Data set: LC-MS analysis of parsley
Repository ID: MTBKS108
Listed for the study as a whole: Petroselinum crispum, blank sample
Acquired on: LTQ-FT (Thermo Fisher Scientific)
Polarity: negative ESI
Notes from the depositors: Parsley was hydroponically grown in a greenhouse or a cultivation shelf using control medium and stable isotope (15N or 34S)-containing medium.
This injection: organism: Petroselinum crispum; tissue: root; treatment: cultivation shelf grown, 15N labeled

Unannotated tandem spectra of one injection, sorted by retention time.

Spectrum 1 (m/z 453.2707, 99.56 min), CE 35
productMz = [407.3712, 435.0997]
rel_int = [999, 45]

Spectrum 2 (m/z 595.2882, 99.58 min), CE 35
productMz = [223.0313, 241.0709, 279.2747, 295.2706, 315.1751, 333.1629, 340.4112, 341.3534, 345.0516, 349.3289, 376.2454, 411.3154, 415.2620, 467.2495, 469.3873, 503.1392, 527.4402, 531.3591, 535.3203, 541.3586, 550.5285, 551.4665, 558.6300, 559.7097, 576.5725, 577.5289, 578.7159, 579.4732]
rel_int = [229, 548, 319, 21, 999, 131, 69, 25, 34, 38, 29, 21, 24, 45, 33, 44, 32, 71, 25, 121, 111, 47, 37, 23, 86, 270, 143, 116]

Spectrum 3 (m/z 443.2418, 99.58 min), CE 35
productMz = [141.1153, 182.9287, 237.0740, 251.0340, 277.2501, 299.2837, 327.2341, 329.2411, 339.0405, 353.3079, 362.1180, 369.2528, 371.2275, 374.0071, 379.2789, 380.2531, 381.3815, 387.3978, 397.2878, 399.2364, 402.6515, 407.2560, 415.1313, 424.4533, 425.3751, 428.4897, 435.1057, 437.3753]
rel_int = [95, 53, 75, 107, 110, 66, 62, 47, 97, 236, 74, 101, 80, 67, 86, 97, 196, 999, 111, 680, 105, 302, 59, 209, 779, 135, 69, 59]

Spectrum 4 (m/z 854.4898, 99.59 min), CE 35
productMz = [478.3643, 479.3702, 492.4058, 524.1776, 525.1953, 609.3500, 619.6025, 758.4782, 759.5702, 801.7253, 808.4653, 809.4951, 811.4102, 818.7037, 826.4606, 836.2949, 837.4749]
rel_int = [187, 23, 22, 358, 135, 21, 24, 68, 26, 35, 999, 919, 33, 44, 22, 31, 63]

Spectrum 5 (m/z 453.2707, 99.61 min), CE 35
productMz = [407.3528, 435.0458]
rel_int = [999, 38]

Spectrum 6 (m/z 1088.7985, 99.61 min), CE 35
productMz = [687.7389, 712.8160, 713.6766, 741.8596, 747.3116, 758.4143, 759.5137, 771.5538, 788.5724, 789.5131, 807.1906, 821.7804, 843.9968, 965.3533, 993.4916, 1041.7047, 1043.5513, 1073.9226]
rel_int = [51, 43, 83, 78, 31, 32, 124, 23, 55, 51, 40, 31, 21, 31, 41, 24, 999, 47]

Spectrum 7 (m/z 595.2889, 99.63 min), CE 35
productMz = [223.0093, 241.0184, 258.8836, 279.2887, 315.0792, 333.0529, 343.1147, 381.3317, 399.1636, 425.4890, 431.1978, 463.3677, 503.5341, 527.2822, 533.3854, 549.4538, 550.6356, 551.5952, 558.7473, 563.1759, 563.8364, 567.3320, 576.4481, 577.3366, 578.4485, 579.4304, 580.6295, 591.1425]
rel_int = [276, 483, 33, 348, 999, 196, 48, 24, 25, 64, 41, 25, 40, 193, 26, 28, 71, 72, 23, 32, 34, 37, 158, 139, 155, 39, 76, 23]

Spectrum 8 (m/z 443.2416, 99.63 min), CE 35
productMz = [193.1804, 233.2137, 259.3157, 293.2317, 313.1931, 323.3510, 335.1767, 339.1076, 348.6851, 353.3314, 355.2619, 357.0490, 368.0343, 381.3776, 383.6662, 387.4757, 389.4618, 395.3264, 397.4345, 398.6717, 399.4434, 400.6927, 407.2551, 415.2790, 424.1161, 425.3846, 426.4355, 427.0780]
rel_int = [55, 42, 67, 57, 49, 43, 60, 78, 36, 73, 57, 33, 44, 75, 71, 999, 410, 36, 74, 117, 459, 41, 434, 136, 68, 430, 37, 39]

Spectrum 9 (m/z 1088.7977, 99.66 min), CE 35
productMz = [712.7622, 713.7057, 715.6267, 758.9755, 759.5929, 789.9249, 803.3835, 869.5581, 900.8185, 976.5354, 1005.2700, 1042.5500, 1043.5902, 1044.2251, 1045.5854, 1053.2750, 1059.4169, 1071.9967, 1082.2168]
rel_int = [62, 43, 38, 423, 355, 67, 55, 26, 36, 61, 82, 453, 999, 176, 114, 78, 99, 44, 87]

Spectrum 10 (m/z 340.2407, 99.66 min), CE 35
productMz = [121.1100, 148.9677, 174.1396, 183.0148, 184.1000, 188.1391, 189.1221, 190.1826, 203.1805, 253.2156, 256.2031, 271.2550, 272.3406, 286.1256, 295.3525, 322.2550, 323.3070]
rel_int = [23, 999, 52, 67, 21, 199, 137, 30, 118, 55, 316, 122, 40, 20, 27, 105, 31]

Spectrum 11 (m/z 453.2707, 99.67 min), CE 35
productMz = [407.4817, 408.3517, 436.1924]
rel_int = [97, 999, 50]

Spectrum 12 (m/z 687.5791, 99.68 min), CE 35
productMz = [235.1020, 256.2327, 279.3071, 280.1412, 415.9976, 433.1389, 434.2642, 509.7034, 513.0150, 539.1108, 558.1899, 565.7072, 587.4463, 601.4379, 603.4117, 611.0693, 625.6884, 626.4839, 631.5702, 641.1113, 641.7232, 643.3822, 644.8985, 657.4288, 669.5264, 670.3316, 671.2023, 672.2982]
rel_int = [38, 33, 154, 134, 24, 93, 27, 37, 28, 24, 29, 25, 33, 53, 31, 27, 34, 50, 63, 76, 999, 59, 24, 30, 102, 57, 39, 50]

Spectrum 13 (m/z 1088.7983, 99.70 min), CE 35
productMz = [552.2181, 712.5829, 714.5961, 740.5324, 741.5623, 758.4086, 759.3735, 790.8341, 1005.3583, 1029.5529, 1042.5947, 1043.7585, 1053.3369]
rel_int = [20, 138, 75, 24, 46, 452, 105, 48, 64, 22, 999, 896, 28]

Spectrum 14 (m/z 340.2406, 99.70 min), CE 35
productMz = [121.0831, 136.1507, 149.0381, 173.9356, 182.9948, 188.0157, 189.1163, 197.1201, 203.0432, 256.2110, 271.2957, 295.2346, 297.1642, 322.3961, 324.2958]
rel_int = [21, 23, 999, 33, 138, 242, 88, 35, 100, 276, 170, 43, 44, 102, 22]

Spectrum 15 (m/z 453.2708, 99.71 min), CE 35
productMz = [408.4026, 435.9652]
rel_int = [999, 40]

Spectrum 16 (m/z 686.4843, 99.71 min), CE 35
productMz = [256.3016, 279.2970, 280.2990, 371.0458, 405.3925, 415.1106, 423.4479, 429.2917, 540.7664, 561.5720, 595.5605, 602.0859, 613.4721, 624.0154, 625.1069, 626.3402, 629.2965, 641.2772, 643.7823, 658.2639, 668.3662, 669.3189, 671.5799]
rel_int = [110, 999, 433, 34, 41, 32, 246, 31, 22, 40, 23, 98, 33, 22, 98, 30, 25, 26, 27, 44, 220, 164, 23]

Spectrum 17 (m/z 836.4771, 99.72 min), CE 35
productMz = [789.8348, 790.6097, 791.5742, 818.3256]
rel_int = [194, 999, 22, 27]

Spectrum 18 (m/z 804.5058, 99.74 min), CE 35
productMz = [476.2996, 620.2120, 714.6313, 759.7708, 760.5266, 788.6098]
rel_int = [46, 20, 21, 468, 999, 86]

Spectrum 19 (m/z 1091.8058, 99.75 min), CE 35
productMz = [419.6808, 743.8040, 758.2047, 759.7170, 790.4921, 791.7764, 792.5405, 838.3306, 848.2500, 930.0881, 945.2632, 1006.9625, 1039.1969, 1044.4717, 1045.5571, 1046.1791, 1071.5664, 1072.3403, 1089.1354]
rel_int = [27, 62, 80, 60, 53, 67, 58, 33, 48, 23, 22, 30, 41, 263, 999, 67, 91, 123, 34]

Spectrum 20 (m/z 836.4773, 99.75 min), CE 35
productMz = [790.5844, 791.6867, 793.1865]
rel_int = [735, 999, 21]

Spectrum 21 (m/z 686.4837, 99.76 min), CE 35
productMz = [255.3062, 279.2530, 280.3503, 355.2952, 415.2028, 423.3245, 424.3092, 432.6543, 598.5206, 602.1105, 625.3311, 626.4152, 639.6494, 641.1725, 642.1371, 642.9068, 654.7045, 668.3529, 669.2818]
rel_int = [358, 999, 441, 42, 36, 95, 76, 23, 36, 35, 89, 133, 27, 23, 33, 30, 22, 247, 114]

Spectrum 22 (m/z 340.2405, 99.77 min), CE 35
productMz = [121.0548, 149.0595, 161.8562, 170.0553, 174.0614, 183.0365, 184.0046, 185.0660, 188.0759, 188.9823, 199.0611, 203.2013, 206.9684, 208.1201, 213.0098, 241.1824, 243.9618, 256.1096, 271.2798, 279.3390, 287.1095, 296.0488, 297.2198, 321.3308, 322.2474, 323.2856, 324.7939]
rel_int = [29, 999, 38, 35, 37, 182, 37, 55, 168, 124, 47, 68, 23, 32, 24, 26, 31, 367, 257, 41, 22, 43, 59, 192, 260, 31, 39]

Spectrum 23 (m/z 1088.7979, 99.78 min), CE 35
productMz = [460.2312, 552.3605, 712.5408, 713.6884, 714.3282, 718.0522, 730.9935, 758.5686, 759.6624, 760.5051, 790.2598, 791.8901, 946.4510, 1019.4078, 1028.6346, 1043.8051, 1044.5693, 1073.7402]
rel_int = [32, 46, 26, 90, 57, 126, 65, 125, 669, 325, 34, 48, 32, 30, 137, 913, 999, 57]

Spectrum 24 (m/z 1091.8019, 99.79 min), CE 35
productMz = [359.2612, 462.3141, 532.3600, 602.8150, 655.5241, 712.5230, 714.5049, 715.7487, 742.6361, 747.8907, 759.7473, 760.5948, 761.2874, 776.9604, 789.7426, 791.2925, 905.3434, 906.1582, 980.9873, 990.0508, 1007.9331, 1044.5891, 1045.6958, 1055.0835, 1072.1016, 1073.6488]
rel_int = [106, 33, 61, 108, 26, 134, 57, 70, 83, 128, 152, 323, 267, 79, 58, 44, 67, 85, 212, 42, 36, 670, 999, 94, 393, 78]

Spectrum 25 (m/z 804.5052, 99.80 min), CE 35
productMz = [476.3032, 714.6479, 759.8373, 760.5278, 778.4518, 788.5801]
rel_int = [20, 25, 430, 999, 82, 90]

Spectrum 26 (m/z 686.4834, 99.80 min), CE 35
productMz = [255.3118, 256.2015, 279.2499, 405.6550, 414.8737, 423.4333, 424.3757, 447.5055, 466.3555, 625.5044, 626.1364, 640.4603, 668.3062, 669.5230]
rel_int = [257, 78, 999, 43, 31, 140, 90, 58, 29, 47, 51, 85, 207, 71]

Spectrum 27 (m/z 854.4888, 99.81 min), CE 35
productMz = [478.2950, 479.4409, 524.1014, 525.2067, 526.3494, 542.5648, 636.0757, 713.9446, 758.3190, 760.0078, 776.4764, 777.3126, 781.9371, 792.4178, 794.4917, 808.3592, 809.5470, 810.5466, 812.2722, 820.8137, 838.3251, 852.4822]
rel_int = [22, 61, 64, 148, 85, 32, 30, 24, 21, 76, 21, 21, 46, 24, 23, 25, 999, 972, 31, 36, 63, 29]

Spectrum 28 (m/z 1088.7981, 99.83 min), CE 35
productMz = [461.5029, 686.5653, 713.8032, 714.7598, 758.7598, 759.4694, 760.6033, 830.3018, 845.3954, 889.4568, 974.2236, 1014.1693, 1019.2660, 1043.5931, 1044.5978, 1048.2322, 1054.8997, 1059.2310, 1071.7542, 1072.4454, 1074.4154]
rel_int = [109, 60, 121, 140, 384, 311, 74, 32, 38, 69, 108, 245, 95, 824, 999, 122, 22, 113, 139, 293, 57]

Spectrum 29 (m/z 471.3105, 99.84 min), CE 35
productMz = [319.2824, 409.3258, 426.4272, 427.4223, 453.3681]
rel_int = [21, 38, 86, 999, 27]

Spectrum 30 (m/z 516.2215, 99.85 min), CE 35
productMz = [246.0572, 264.8514, 271.3009, 327.3455, 336.2776, 340.8986, 345.3657, 357.3406, 363.2258, 385.1965, 409.3141, 418.6834, 431.1231, 434.0277, 441.7304, 454.2805, 455.2016, 470.2769, 471.5022, 472.3098, 473.6716, 484.3560, 488.2380, 497.4000, 498.4538, 499.4290, 501.4861, 511.5144]
rel_int = [55, 76, 90, 190, 103, 170, 67, 133, 214, 145, 171, 97, 127, 346, 208, 239, 205, 968, 267, 196, 87, 94, 134, 417, 999, 196, 351, 273]

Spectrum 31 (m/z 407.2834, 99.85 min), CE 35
productMz = [389.3468]
rel_int = [999]

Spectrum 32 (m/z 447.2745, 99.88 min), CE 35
productMz = [160.0428, 175.0883, 347.3811, 389.3980, 403.2474, 405.4829, 415.3642, 416.4494, 429.4540]
rel_int = [44, 213, 188, 158, 22, 21, 999, 36, 66]

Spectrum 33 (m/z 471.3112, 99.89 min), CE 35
productMz = [319.2517, 409.4697, 426.4267, 427.4192, 453.3543]
rel_int = [22, 42, 55, 999, 28]

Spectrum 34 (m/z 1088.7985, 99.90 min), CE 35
productMz = [502.4439, 530.4834, 581.4296, 601.1240, 713.8599, 714.7289, 716.8672, 729.8973, 758.5410, 759.9346, 760.6525, 895.6753, 945.7910, 1043.5826, 1044.6331, 1052.7906, 1071.3398, 1072.5015, 1073.1465]
rel_int = [47, 56, 90, 31, 185, 117, 30, 61, 138, 189, 99, 123, 24, 397, 999, 54, 32, 61, 51]

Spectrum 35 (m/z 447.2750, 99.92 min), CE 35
productMz = [159.9765, 174.9529, 347.3370, 389.3490, 415.3377, 416.3735, 429.3590]
rel_int = [34, 206, 136, 81, 999, 37, 33]

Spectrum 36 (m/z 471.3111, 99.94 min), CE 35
productMz = [319.2346, 409.4382, 426.4468, 427.4612, 453.3799]
rel_int = [23, 26, 72, 999, 24]

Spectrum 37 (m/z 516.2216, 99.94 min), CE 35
productMz = [221.1078, 265.2122, 318.9885, 321.3777, 333.3420, 350.3901, 424.6929, 442.3647, 443.4406, 445.3613, 451.3145, 462.7580, 470.2321, 472.4560, 473.3511, 479.4105, 480.6695, 483.0269, 489.4759, 497.4059, 498.5647, 501.5322, 505.2601, 509.1360, 513.2682]
rel_int = [34, 20, 51, 89, 48, 124, 37, 58, 26, 34, 50, 93, 999, 370, 203, 95, 54, 29, 82, 186, 337, 214, 74, 29, 36]

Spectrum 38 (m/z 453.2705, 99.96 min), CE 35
productMz = [407.3437, 435.0773]
rel_int = [999, 49]

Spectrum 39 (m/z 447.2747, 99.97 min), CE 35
productMz = [160.0137, 175.0755, 389.3210, 415.3533]
rel_int = [34, 196, 53, 999]

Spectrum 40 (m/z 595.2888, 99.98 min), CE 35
productMz = [223.1064, 241.0337, 253.1302, 279.2910, 315.1900, 333.2275, 351.4278, 359.3434, 387.1446, 424.4032, 433.1384, 447.7288, 461.5488, 494.2299, 511.3094, 523.4315, 527.5096, 531.0321, 532.5862, 533.6312, 541.5060, 549.4998, 550.5082, 551.4926, 576.4373, 577.4713, 578.2963, 579.6426]
rel_int = [402, 526, 37, 497, 999, 76, 76, 35, 32, 42, 44, 78, 54, 108, 86, 33, 72, 217, 61, 60, 70, 246, 100, 123, 106, 470, 128, 220]

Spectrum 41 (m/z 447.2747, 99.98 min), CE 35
productMz = [159.9585, 174.9955, 176.1266, 347.3916, 415.3994, 416.3748, 430.3690, 431.3353]
rel_int = [63, 235, 61, 144, 999, 564, 26, 29]

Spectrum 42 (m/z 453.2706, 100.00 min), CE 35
productMz = [407.3549, 435.0183]
rel_int = [999, 37]

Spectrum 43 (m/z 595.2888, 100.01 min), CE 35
productMz = [196.0190, 223.0786, 241.0384, 279.2961, 315.1651, 333.0892, 340.9828, 343.8883, 348.0627, 381.7308, 393.6524, 416.4628, 434.9976, 439.5349, 441.1756, 472.5490, 527.2833, 531.1650, 533.0660, 533.8441, 541.3565, 550.8553, 551.6967, 567.4653, 577.2795, 578.5862, 579.5619, 589.1003]
rel_int = [29, 353, 530, 422, 999, 99, 42, 28, 36, 95, 46, 57, 69, 29, 52, 58, 90, 60, 65, 29, 91, 117, 33, 65, 346, 131, 157, 51]

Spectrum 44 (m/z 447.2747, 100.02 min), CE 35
productMz = [159.9386, 175.0533, 176.0972, 347.3579, 348.3737, 415.3567, 416.3792]
rel_int = [51, 214, 26, 157, 42, 999, 331]

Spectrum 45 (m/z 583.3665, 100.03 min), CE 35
productMz = [253.2254, 263.2238, 266.9956, 285.8216, 309.2377, 327.2833, 341.2863, 347.0872, 366.3662, 370.2903, 387.3683, 409.4030, 441.1978, 443.4844, 498.8270, 507.3090, 519.4113, 520.4159, 527.4138, 537.1146, 539.4766, 540.2643, 544.9341, 547.3110, 555.1005, 565.3309, 566.2189, 567.4924]
rel_int = [269, 117, 178, 161, 658, 169, 193, 120, 109, 103, 166, 99, 286, 192, 103, 218, 119, 196, 109, 627, 609, 289, 107, 306, 202, 999, 260, 185]

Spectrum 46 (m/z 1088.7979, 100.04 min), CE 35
productMz = [654.7614, 712.5422, 713.6686, 714.5757, 740.9214, 758.4108, 759.1389, 759.7935, 771.2321, 789.0989, 1042.8320, 1043.8610, 1071.6967]
rel_int = [37, 77, 38, 21, 75, 461, 144, 77, 35, 29, 999, 637, 22]

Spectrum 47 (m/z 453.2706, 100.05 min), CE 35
productMz = [407.3529, 435.0391]
rel_int = [999, 50]

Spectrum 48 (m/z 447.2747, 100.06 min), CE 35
productMz = [159.9258, 174.9709, 176.0868, 347.3382, 415.3686, 416.3746, 429.4333]
rel_int = [50, 210, 34, 129, 999, 377, 27]

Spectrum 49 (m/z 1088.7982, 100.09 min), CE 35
productMz = [505.1832, 713.4120, 741.7181, 757.2356, 758.5294, 759.6425, 790.0584, 823.5052, 833.7014, 987.4524, 1000.6782, 1029.2070, 1043.0332, 1043.7653, 1045.6793, 1071.0498, 1073.6477]
rel_int = [42, 135, 59, 25, 396, 208, 138, 66, 26, 59, 24, 26, 197, 999, 61, 104, 47]

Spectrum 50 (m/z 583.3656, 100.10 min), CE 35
productMz = [253.2793, 284.9760, 289.2666, 309.2506, 318.2681, 372.0769, 397.3147, 407.4938, 433.3710, 445.4907, 449.4529, 454.2944, 473.5283, 477.5101, 481.4380, 499.2890, 503.7416, 509.2811, 519.5843, 522.4952, 525.6426, 527.5290, 536.8884, 537.5370, 539.0682, 547.4422, 565.3759, 579.1492]
rel_int = [128, 99, 44, 999, 58, 171, 120, 73, 75, 62, 61, 62, 174, 100, 150, 44, 44, 131, 110, 58, 67, 61, 231, 207, 80, 55, 215, 54]

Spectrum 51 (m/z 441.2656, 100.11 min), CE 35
productMz = [197.0845, 245.1112, 287.1278, 293.0013, 307.3734, 313.2214, 321.0757, 324.2368, 335.1053, 337.1128, 343.3618, 345.1959, 351.3996, 355.3028, 360.2552, 380.9167, 385.3326, 387.3500, 389.2559, 396.2251, 397.3006, 399.3148, 403.3742, 407.3289, 413.3934, 415.1375, 424.2787, 425.3689]
rel_int = [122, 78, 67, 141, 324, 71, 49, 64, 99, 45, 82, 92, 700, 175, 93, 62, 100, 999, 418, 93, 153, 449, 75, 392, 153, 110, 343, 892]
